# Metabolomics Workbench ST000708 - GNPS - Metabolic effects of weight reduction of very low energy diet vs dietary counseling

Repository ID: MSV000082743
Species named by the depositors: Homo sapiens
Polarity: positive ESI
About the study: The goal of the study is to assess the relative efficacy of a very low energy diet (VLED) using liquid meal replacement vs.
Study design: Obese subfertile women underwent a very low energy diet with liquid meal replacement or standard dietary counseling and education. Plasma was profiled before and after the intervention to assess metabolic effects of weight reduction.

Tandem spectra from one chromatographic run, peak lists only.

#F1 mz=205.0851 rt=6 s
+++ [above 33% of base peak]	149.0177, 160.9480, 163.9673, 170.1157
++ [8-33%]	84.9960, 91.0571, 118.9349, 122.9451, 129.0674, 145.0197

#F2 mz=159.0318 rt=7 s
+++ [above 33% of base peak]	98.9752
++ [8-33%]	54.9883, 159.0320
+ [below 8%]	71.9547, 97.0023

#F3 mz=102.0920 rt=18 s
+++ [above 33% of base peak]	60.0447, 102.0881
++ [8-33%]	60.0813

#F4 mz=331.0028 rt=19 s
+++ [above 33% of base peak]	92.0593, 98.9850, 176.9902, 205.0826, 252.9913, 314.1434, 331.0042
++ [8-33%]	91.0528, 174.9926, 255.0031

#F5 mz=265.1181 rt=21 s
+++ [above 33% of base peak]	130.0487, 167.0869, 265.1147
++ [8-33%]	84.0428, 91.0569, 96.9231, 100.9172, 148.9616, 204.9879, 207.0110

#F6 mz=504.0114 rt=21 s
+++ [above 33% of base peak]	112.8953, 114.8934, 176.0088, 176.0655, 260.9298, 340.0120, 340.0635, 347.9779, 408.8072, 443.9804

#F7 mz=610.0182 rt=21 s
+++ [above 33% of base peak]	112.8954, 114.8923, 136.9407, 268.8305, 276.9033, 278.8991, 292.8739, 294.8752
++ [8-33%]	316.9220, 448.9820

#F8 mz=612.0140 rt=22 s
+++ [above 33% of base peak]	112.8964, 114.8922, 136.9402, 166.9498, 218.9416, 292.8728, 294.8797, 300.9462, 316.9161, 578.9097

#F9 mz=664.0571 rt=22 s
+++ [above 33% of base peak]	112.8942, 136.9385, 218.9387, 260.9286, 276.8987, 284.9651, 292.8788, 294.8720, 300.9431, 318.9208

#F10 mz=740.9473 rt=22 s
+++ [above 33% of base peak]	166.9513, 276.9007, 292.8778, 314.9837, 330.9594, 478.9861, 494.9673, 560.8310, 576.8066, 576.9675

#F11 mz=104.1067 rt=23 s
+++ [above 33% of base peak]	104.1041
++ [8-33%]	58.0652, 60.0808
+ [below 8%]	59.0733

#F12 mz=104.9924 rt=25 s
+++ [above 33% of base peak]	64.0192, 104.9942
+ [below 8%]	77.0415

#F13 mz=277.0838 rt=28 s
+++ [above 33% of base peak]	277.0822
++ [8-33%]	98.9747, 112.8954, 157.0182
+ [below 8%]	157.0123, 157.0451, 157.0681, 158.9915, 171.0521, 259.1159

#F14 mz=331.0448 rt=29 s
+++ [above 33% of base peak]	331.0440
++ [8-33%]	98.9835, 166.9493, 207.0440, 225.0551, 251.0378, 269.0410, 287.0579
+ [below 8%]	150.0239, 176.9876

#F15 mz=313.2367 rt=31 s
+++ [above 33% of base peak]	91.0554, 149.0223
++ [8-33%]	205.0860, 295.2099, 295.2272
+ [below 8%]	129.0723, 194.0722, 205.1140, 241.1461, 277.2102

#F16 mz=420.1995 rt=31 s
+++ [above 33% of base peak]	119.0492, 265.1058, 283.1190, 403.1747
++ [8-33%]	69.0352, 91.0561, 147.0636, 265.1234, 385.1504
+ [below 8%]	385.1710

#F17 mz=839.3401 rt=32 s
+++ [above 33% of base peak]	453.1670
++ [8-33%]	425.1360, 839.3394

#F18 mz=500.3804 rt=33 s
+++ [above 33% of base peak]	483.3493, 500.3865
++ [8-33%]	117.0919, 233.1749, 447.3592, 465.3486, 483.3750
+ [below 8%]	175.1352, 405.3418, 429.3322

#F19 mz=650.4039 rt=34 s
+++ [above 33% of base peak]	219.1746, 650.4026
++ [8-33%]	415.2139, 454.1641
+ [below 8%]	281.1364, 437.1874

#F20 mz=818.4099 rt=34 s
+++ [above 33% of base peak]	415.2118, 432.2375
++ [8-33%]	119.0855, 387.1797, 404.2052, 818.4097
+ [below 8%]	281.1379

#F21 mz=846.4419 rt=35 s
+++ [above 33% of base peak]	415.2112, 432.2380
++ [8-33%]	119.0860, 846.4408
+ [below 8%]	281.1383

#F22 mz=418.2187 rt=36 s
+++ [above 33% of base peak]	119.0854, 120.0896, 418.2194
++ [8-33%]	121.0916, 401.1970
+ [below 8%]	118.0735, 135.0818, 283.1370, 383.3101, 400.2034

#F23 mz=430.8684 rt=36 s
+++ [above 33% of base peak]	133.0650, 297.1342, 414.1832, 415.2089
++ [8-33%]	279.1128, 413.2197, 414.2086
+ [below 8%]	119.0829

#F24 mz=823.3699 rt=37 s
+++ [above 33% of base peak]	437.1921
++ [8-33%]	409.1620, 823.3635

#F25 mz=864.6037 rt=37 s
+++ [above 33% of base peak]	415.2152, 416.2039, 417.2194, 432.2250, 432.2406, 433.2536
++ [8-33%]	297.1315, 298.1299, 453.1802, 454.1846

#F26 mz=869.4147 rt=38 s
+++ [above 33% of base peak]	453.1668, 454.1707, 455.1684

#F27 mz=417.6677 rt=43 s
+++ [above 33% of base peak]	119.0853, 120.0892
++ [8-33%]	121.0932, 135.0805, 136.0829

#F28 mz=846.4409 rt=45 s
+++ [above 33% of base peak]	415.2108, 432.2372
++ [8-33%]	119.0857, 846.4405
+ [below 8%]	281.1379

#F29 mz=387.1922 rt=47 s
+++ [above 33% of base peak]	175.0151, 331.1310, 370.1854, 387.1942
++ [8-33%]	275.0681, 313.1207, 314.1244
+ [below 8%]	83.0513, 231.0783

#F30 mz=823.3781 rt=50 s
+++ [above 33% of base peak]	409.1721, 437.1923, 823.3782
++ [8-33%]	453.1668, 455.1626
+ [below 8%]	438.1960, 439.2018, 454.1719

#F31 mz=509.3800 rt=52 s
+++ [above 33% of base peak]	337.0227, 393.0887, 449.1507, 474.3625, 509.3771
++ [8-33%]	438.3392, 449.2202, 456.3517, 491.3716, 492.3652

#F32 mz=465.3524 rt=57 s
+++ [above 33% of base peak]	349.0916, 405.1649, 447.3464, 465.3555
++ [8-33%]	59.0645, 293.0356, 385.2990, 405.2353, 429.3224, 429.3371

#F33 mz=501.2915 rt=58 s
+++ [above 33% of base peak]	501.2935
++ [8-33%]	119.0867, 297.1369, 415.2090
+ [below 8%]	59.0627, 102.1289, 133.0598, 360.2639, 381.1395, 419.2167

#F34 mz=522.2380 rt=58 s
+++ [above 33% of base peak]	393.0872, 449.1478
++ [8-33%]	337.0245, 505.2151, 522.2407
+ [below 8%]	260.9895

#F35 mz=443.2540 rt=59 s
+++ [above 33% of base peak]	59.0627, 119.0881, 323.2347, 339.0004, 361.2117, 382.9986, 389.3418
++ [8-33%]	256.9954

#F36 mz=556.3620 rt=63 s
+++ [above 33% of base peak]	556.3629
++ [8-33%]	497.1960, 521.4144
+ [below 8%]	100.1128, 104.1090, 119.0843, 161.1305, 261.1117, 263.1310, 503.4015

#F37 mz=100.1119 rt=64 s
+++ [above 33% of base peak]	55.0578, 83.0876, 100.1135

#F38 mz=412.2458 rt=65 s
+++ [above 33% of base peak]	100.1135, 412.2473
++ [8-33%]	377.3107
+ [below 8%]	83.0864, 323.2471, 359.2863, 359.3062, 377.1511, 395.3185, 395.3774

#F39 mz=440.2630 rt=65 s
+++ [above 33% of base peak]	283.1765, 423.3356
++ [8-33%]	120.0860, 180.9809
+ [below 8%]	89.0597

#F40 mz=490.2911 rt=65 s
+++ [above 33% of base peak]	431.2164, 490.2911
++ [8-33%]	285.2372, 431.1993
+ [below 8%]	104.1043, 368.0002, 455.3480, 473.2112

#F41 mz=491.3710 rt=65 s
+++ [above 33% of base peak]	184.0730, 432.2238, 455.3600, 473.3568
++ [8-33%]	265.1985, 341.2549, 371.2157, 431.2226, 432.2041, 473.3862

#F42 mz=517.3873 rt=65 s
+++ [above 33% of base peak]	458.2348
++ [8-33%]	312.2600, 457.2305, 457.2489, 499.3862
+ [below 8%]	104.1069, 146.9828, 275.2267, 401.3459, 499.3676

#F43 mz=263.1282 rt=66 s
+++ [above 33% of base peak]	82.9984, 101.0083, 143.0535, 203.0774, 203.1144, 263.1283
++ [8-33%]	83.0465, 142.9776, 143.0203, 162.0070

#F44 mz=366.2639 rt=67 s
+++ [above 33% of base peak]	88.1133
++ [8-33%]	279.0946, 366.2599
+ [below 8%]	348.2927, 349.2660

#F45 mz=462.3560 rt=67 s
+++ [above 33% of base peak]	429.0852, 445.1165, 462.3557
++ [8-33%]	221.1521, 341.0145, 409.3020, 427.3243, 445.0966, 445.2315, 445.3264

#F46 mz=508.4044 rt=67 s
+++ [above 33% of base peak]	473.3596, 491.3725
++ [8-33%]	227.1224, 357.2741, 377.2746, 391.2827, 427.3540, 437.3419, 455.3449, 508.4033

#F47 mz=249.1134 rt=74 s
+++ [above 33% of base peak]	133.0645
++ [8-33%]	105.0713
+ [below 8%]	69.0306, 151.0778

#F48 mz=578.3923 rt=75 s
+++ [above 33% of base peak]	520.3391
++ [8-33%]	184.0729, 578.3909
+ [below 8%]	502.3282

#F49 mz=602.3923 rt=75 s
+++ [above 33% of base peak]	544.3358
++ [8-33%]	184.0724, 602.3932
+ [below 8%]	526.3284

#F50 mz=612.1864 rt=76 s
+++ [above 33% of base peak]	595.1622, 612.1920
++ [8-33%]	279.1140, 335.1773, 357.0694, 539.1027
+ [below 8%]	223.0537, 483.0481, 509.2067, 582.2784

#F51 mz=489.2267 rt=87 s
+++ [above 33% of base peak]	489.2195
++ [8-33%]	59.0607, 105.0699, 135.0809
+ [below 8%]	59.0662

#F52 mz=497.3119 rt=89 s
+++ [above 33% of base peak]	184.0729, 185.0755, 479.3331
++ [8-33%]	104.1072, 124.9992
+ [below 8%]	86.0974, 105.1105, 314.2745

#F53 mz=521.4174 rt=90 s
+++ [above 33% of base peak]	184.0732, 503.3308, 503.4129, 521.4174
++ [8-33%]	104.1079, 185.0754, 462.2545
+ [below 8%]	105.1125, 391.3600, 485.3983

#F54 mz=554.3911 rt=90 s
+++ [above 33% of base peak]	496.3400
++ [8-33%]	184.0724, 554.3948
+ [below 8%]	478.3288

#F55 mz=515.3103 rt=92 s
+++ [above 33% of base peak]	515.3120
++ [8-33%]	104.1086, 478.3321
+ [below 8%]	162.9438, 240.1029, 313.2765, 431.1788, 431.1941, 478.2585, 485.7745

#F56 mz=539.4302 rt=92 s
+++ [above 33% of base peak]	503.4137, 521.4196, 522.4167, 539.4294
++ [8-33%]	343.2660, 379.2887, 391.3583, 457.4081, 504.3899, 504.4239

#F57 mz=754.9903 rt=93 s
+++ [above 33% of base peak]	496.3381, 518.3174, 754.9899
++ [8-33%]	184.0726, 459.2437, 478.3304, 519.3350
+ [below 8%]	459.2603, 654.3086, 701.3850

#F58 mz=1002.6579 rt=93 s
+++ [above 33% of base peak]	1002.6533
++ [8-33%]	991.6699
+ [below 8%]	496.3404, 510.3616, 518.3032, 518.3298, 534.2981, 924.5665, 992.6638, 992.6982

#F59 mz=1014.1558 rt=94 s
+++ [above 33% of base peak]	518.3215, 519.3234, 1014.1545
++ [8-33%]	459.2488, 460.2498

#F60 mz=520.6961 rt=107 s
+++ [above 33% of base peak]	104.1048, 184.0722, 502.3886, 503.4046
++ [8-33%]	357.2681, 457.2125

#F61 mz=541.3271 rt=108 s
+++ [above 33% of base peak]	541.3286
++ [8-33%]	104.1056, 219.1752, 523.4378
+ [below 8%]	281.2480, 339.2839, 457.1941, 483.3470, 504.3512, 505.4376

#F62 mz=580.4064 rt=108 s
+++ [above 33% of base peak]	522.3545
++ [8-33%]	184.0712, 580.4051
+ [below 8%]	504.3466

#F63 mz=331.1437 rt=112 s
+++ [above 33% of base peak]	220.1232, 235.1473
++ [8-33%]	98.9851, 331.1402
+ [below 8%]	149.0220, 205.1068, 223.1481, 313.1350

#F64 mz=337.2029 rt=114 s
+++ [above 33% of base peak]	319.1973
++ [8-33%]	110.9864, 112.9875, 122.9719, 124.9950, 151.0975, 216.9418, 225.0401, 254.1523, 320.2948

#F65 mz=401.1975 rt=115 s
+++ [above 33% of base peak]	401.1957
++ [8-33%]	341.1828
+ [below 8%]	88.1110, 341.0866, 341.1072

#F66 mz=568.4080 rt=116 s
+++ [above 33% of base peak]	510.3554
++ [8-33%]	184.0721, 568.4085
+ [below 8%]	492.3458

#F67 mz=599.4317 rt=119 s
+++ [above 33% of base peak]	219.1773, 319.1960, 511.3660, 512.3617, 526.2907, 599.4304
++ [8-33%]	104.1079, 179.1047, 470.2187, 539.3424

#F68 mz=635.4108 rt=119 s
+++ [above 33% of base peak]	635.4128
+ [below 8%]	104.1042, 238.1676, 471.3027, 533.3427, 548.3704, 575.2985

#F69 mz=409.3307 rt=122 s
+++ [above 33% of base peak]	409.3281
++ [8-33%]	149.0226, 150.0264, 165.0909, 293.2057, 392.2973
+ [below 8%]	151.0728, 167.0279, 235.1963, 307.1890

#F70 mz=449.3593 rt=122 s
+++ [above 33% of base peak]	389.1949, 395.3625, 403.3608, 413.3339, 431.3518, 449.3578
++ [8-33%]	319.2523, 413.3516, 431.3355
+ [below 8%]	59.0591

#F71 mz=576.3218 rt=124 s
+++ [above 33% of base peak]	576.3233
++ [8-33%]	88.1131, 531.2714
+ [below 8%]	119.0855, 133.0642, 263.1277, 397.2009, 411.1815

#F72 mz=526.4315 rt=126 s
+++ [above 33% of base peak]	184.0726, 327.2019, 509.1852, 526.4288
++ [8-33%]	133.0859, 185.0764, 186.0775, 223.0527, 453.1228, 509.4071

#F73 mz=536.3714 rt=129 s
+++ [above 33% of base peak]	536.3679
++ [8-33%]	184.0710, 518.3637
+ [below 8%]	104.1058, 415.0329, 434.1464, 435.1513, 501.3868, 518.3464, 519.4073

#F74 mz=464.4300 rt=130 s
+++ [above 33% of base peak]	292.3010, 310.3090, 446.3073
++ [8-33%]	88.1135, 167.0719, 207.0316, 208.0302, 282.0593, 390.2777, 411.3337

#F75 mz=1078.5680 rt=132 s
+++ [above 33% of base peak]	531.2738, 548.3002, 1078.5774
++ [8-33%]	546.3542, 547.3548, 548.3553
+ [below 8%]	397.2004, 590.3274

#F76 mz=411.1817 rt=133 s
+++ [above 33% of base peak]	310.1720, 411.1829
++ [8-33%]	351.2302
+ [below 8%]	133.0649, 351.1852, 351.2025, 370.2039

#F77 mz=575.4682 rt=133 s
+++ [above 33% of base peak]	575.4620
++ [8-33%]	411.1704, 515.1931, 546.3619, 557.4390, 557.4673
+ [below 8%]	184.0755, 455.1586, 487.2830, 515.3401

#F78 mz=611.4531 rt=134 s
+++ [above 33% of base peak]	295.1934, 524.3721, 551.4318
++ [8-33%]	558.4618, 576.4651, 594.4767
+ [below 8%]	184.0753, 280.2312

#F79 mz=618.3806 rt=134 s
+++ [above 33% of base peak]	618.3755
++ [8-33%]	88.1130
+ [below 8%]	531.2803, 558.4380, 616.5076

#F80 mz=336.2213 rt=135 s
+++ [above 33% of base peak]	295.1967
++ [8-33%]	336.2204
+ [below 8%]	319.1508

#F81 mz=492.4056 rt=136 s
+++ [above 33% of base peak]	297.0831, 307.1110, 363.1738, 419.2364, 475.2892, 475.3809
++ [8-33%]	251.0477, 281.0583, 439.3576, 492.4015

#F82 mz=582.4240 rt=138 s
+++ [above 33% of base peak]	524.3708
++ [8-33%]	184.0728, 582.4202
+ [below 8%]	506.3606

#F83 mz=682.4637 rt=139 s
+++ [above 33% of base peak]	554.3339, 622.3386
++ [8-33%]	506.2865, 554.8495, 562.3172, 605.1899, 622.3831, 682.4605
+ [below 8%]	546.3441, 661.2229

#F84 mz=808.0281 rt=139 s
+++ [above 33% of base peak]	546.3521
++ [8-33%]	487.2801, 808.0326
+ [below 8%]	547.3657

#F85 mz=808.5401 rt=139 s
+++ [above 33% of base peak]	487.2738, 546.3542, 547.3576, 808.5338
++ [8-33%]	488.2775
+ [below 8%]	449.2518, 488.3078, 552.3677

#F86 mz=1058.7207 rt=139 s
+++ [above 33% of base peak]	1058.7198
++ [8-33%]	1047.7378
+ [below 8%]	506.3714, 524.3729, 538.3804, 546.3495, 797.0474, 966.5651, 1048.7646, 1055.7288

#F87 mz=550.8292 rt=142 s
+++ [above 33% of base peak]	506.3606, 550.8330
++ [8-33%]	104.1081, 184.0728, 521.2685
+ [below 8%]	341.3040, 447.2900, 462.1952, 518.2188, 541.8325

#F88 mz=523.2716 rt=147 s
+++ [above 33% of base peak]	403.2127, 523.2736
++ [8-33%]	59.0620, 463.2179, 469.4078, 487.4202, 505.4265
+ [below 8%]	184.0701, 345.2859, 479.2415

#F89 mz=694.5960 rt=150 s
+++ [above 33% of base peak]	634.4423, 694.5970
++ [8-33%]	100.1127, 579.5343
+ [below 8%]	577.4843, 633.4385, 677.3931

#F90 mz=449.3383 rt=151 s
+++ [above 33% of base peak]	59.0627
++ [8-33%]	224.1650, 329.2109, 403.3528, 431.3578

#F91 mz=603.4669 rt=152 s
+++ [above 33% of base peak]	321.2101, 603.4694

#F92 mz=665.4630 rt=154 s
+++ [above 33% of base peak]	665.4620
++ [8-33%]	100.1123, 447.1579, 637.3187, 638.3124
+ [below 8%]	318.1539, 605.3649, 605.3892, 605.4379, 637.3005

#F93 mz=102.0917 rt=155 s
+++ [above 33% of base peak]	60.0475, 102.0928
++ [8-33%]	60.0834

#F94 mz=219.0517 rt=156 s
+++ [above 33% of base peak]	98.9752
++ [8-33%]	159.0337
+ [below 8%]	54.9882, 158.9926, 158.9982, 203.1458

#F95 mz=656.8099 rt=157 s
+++ [above 33% of base peak]	637.3032, 639.3103, 640.3176
++ [8-33%]	525.1833, 581.2411, 583.2485, 584.2479, 638.3067, 654.3342, 656.8079

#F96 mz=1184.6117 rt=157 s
+++ [above 33% of base peak]	531.2726
++ [8-33%]	548.3008
+ [below 8%]	397.2002, 637.3079

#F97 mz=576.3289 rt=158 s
+++ [above 33% of base peak]	531.2762, 576.3336
++ [8-33%]	119.0850, 263.1327, 397.1952, 411.1805, 558.4672
+ [below 8%]	133.0621, 307.1151, 558.3969

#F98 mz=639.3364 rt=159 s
+++ [above 33% of base peak]	583.2478
++ [8-33%]	526.1825, 527.1833, 582.2463
+ [below 8%]	337.0221, 338.0269, 394.0877, 395.0965, 471.1244

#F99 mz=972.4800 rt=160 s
+++ [above 33% of base peak]	637.3060
++ [8-33%]	581.2440, 638.3113, 654.3322, 972.4824

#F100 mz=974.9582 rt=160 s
+++ [above 33% of base peak]	637.3062, 659.2876, 974.9543
++ [8-33%]	581.2433, 638.3104, 654.3306
+ [below 8%]	639.3120, 640.3138, 660.2873

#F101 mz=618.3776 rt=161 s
+++ [above 33% of base peak]	618.3787
++ [8-33%]	88.1134, 531.2744
+ [below 8%]	338.2390, 339.2424, 397.2096, 558.3465

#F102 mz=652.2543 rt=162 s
+++ [above 33% of base peak]	635.2880

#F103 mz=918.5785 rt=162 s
+++ [above 33% of base peak]	637.3011, 918.5779
++ [8-33%]	581.2441
+ [below 8%]	525.1835

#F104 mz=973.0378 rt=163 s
+++ [above 33% of base peak]	637.2997, 638.3063
++ [8-33%]	581.2396, 654.3298, 655.3344
+ [below 8%]	582.2458

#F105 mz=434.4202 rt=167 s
+++ [above 33% of base peak]	88.1132, 417.3121, 434.4250
++ [8-33%]	351.2323, 378.0952, 399.2835, 416.3616, 417.1569, 417.1747, 417.2232

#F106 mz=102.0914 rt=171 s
+++ [above 33% of base peak]	60.0476, 102.0927
++ [8-33%]	60.0841

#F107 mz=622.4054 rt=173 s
+++ [above 33% of base peak]	622.4100
++ [8-33%]	184.0730
+ [below 8%]	100.1104, 341.2583, 559.4799, 562.2256, 562.3819

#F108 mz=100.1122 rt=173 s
+++ [above 33% of base peak]	55.0580, 83.0874, 100.1135
+ [below 8%]	53.0429

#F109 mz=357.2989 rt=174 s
+++ [above 33% of base peak]	247.2546, 265.2490, 339.2894, 341.0248
++ [8-33%]	95.0888, 135.1195, 247.2337, 297.1172, 340.2030, 340.2616

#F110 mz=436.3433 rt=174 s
+++ [above 33% of base peak]	149.0241, 391.2878, 436.3448
++ [8-33%]	167.0367, 335.2269, 419.3205
+ [below 8%]	71.0898, 279.1543, 401.2971, 419.3001

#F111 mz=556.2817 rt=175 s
+++ [above 33% of base peak]	373.0995, 539.2518
++ [8-33%]	159.0801, 223.0616, 355.0673, 357.0678, 371.1020, 483.1906, 556.2788
+ [below 8%]	268.9952

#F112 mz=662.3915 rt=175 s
+++ [above 33% of base peak]	662.3939
++ [8-33%]	88.1115

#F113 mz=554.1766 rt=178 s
+++ [above 33% of base peak]	355.0698, 371.1008
++ [8-33%]	207.0315, 223.0629, 266.9982, 281.0506, 537.1479, 554.1738
+ [below 8%]	297.0822, 519.1373

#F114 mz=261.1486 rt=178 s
+++ [above 33% of base peak]	98.9757, 140.0034, 160.0342
++ [8-33%]	83.0012, 99.9798, 158.9981, 159.0278, 160.0065, 201.0615, 219.0577

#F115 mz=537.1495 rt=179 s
+++ [above 33% of base peak]	266.9982, 355.0695, 371.1029
++ [8-33%]	207.0291, 223.0635, 281.0500, 481.1540
+ [below 8%]	73.0473, 269.1340, 282.0508

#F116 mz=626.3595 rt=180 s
+++ [above 33% of base peak]	433.3750, 626.3573
++ [8-33%]	88.1134, 167.0732, 609.4114
+ [below 8%]	297.1707, 341.0117, 541.1439, 566.3729, 609.3907

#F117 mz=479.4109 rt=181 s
+++ [above 33% of base peak]	88.1127
++ [8-33%]	89.1177

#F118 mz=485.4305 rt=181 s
+++ [above 33% of base peak]	100.1133, 485.4256
+ [below 8%]	55.0599, 83.0831, 83.0947
